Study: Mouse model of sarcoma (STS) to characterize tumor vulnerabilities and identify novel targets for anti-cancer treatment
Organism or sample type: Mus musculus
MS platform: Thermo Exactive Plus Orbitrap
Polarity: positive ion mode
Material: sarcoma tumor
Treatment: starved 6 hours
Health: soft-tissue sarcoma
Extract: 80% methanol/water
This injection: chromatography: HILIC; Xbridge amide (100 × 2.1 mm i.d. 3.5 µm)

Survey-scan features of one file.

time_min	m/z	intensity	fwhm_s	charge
8.51	189.135	3.8e4	9	-
8.51	146.093	3.6e4	8	-
8.51	146.165	3.3e4	5	-
8.51	160.097	3.1e4	6	-
8.51	176.103	2.8e4	21	-
8.51	116.082	2.7e4	12	-
8.51	94.045	2.6e4	25	-
8.51	354.285	2.5e4	24	-
8.51	205.086	2.2e4	23	-
8.51	103.095	2.1e4	23	-
8.51	120.091	2.1e4	23	-
8.53	174.088	1.6e5	9	-
8.53	134.118	1.4e5	12	-
8.53	130.087	1.1e5	8	-
8.53	164.128	6.5e4	9	-
8.53	102.968	4.1e4	50	-
8.53	183.062	3.1e4	25	-
8.53	161.980	3.0e4	19	-
8.53	140.995	2.9e4	24	-
8.53	289.162	2.0e4	7	-
8.56	132.102	2.0e5	22	-
8.56	248.160	4.9e4	7	-
8.56	90.091	4.3e4	18	-
8.56	223.075	4.3e4	8	-
8.56	142.086	3.5e4	8	-
8.56	163.116	3.4e4	22	-
8.56	851.078	3.2e4	8	-
8.56	230.158	2.9e4	21	-
8.56	306.243	2.7e4	28	-
8.56	100.095	2.5e4	23	-
8.56	383.070	2.4e4	9	-
8.56	88.022	2.2e4	25	-
8.56	159.077	2.1e4	24	-
8.56	164.009	2.1e4	24	-
8.56	130.123	2.0e4	24	-
8.58	246.181	9.7e4	11	-
8.58	276.156	7.8e4	11	-
8.58	228.232	5.4e4	26	-
8.58	207.006	4.3e4	24	-
8.58	371.037	4.3e4	21	-
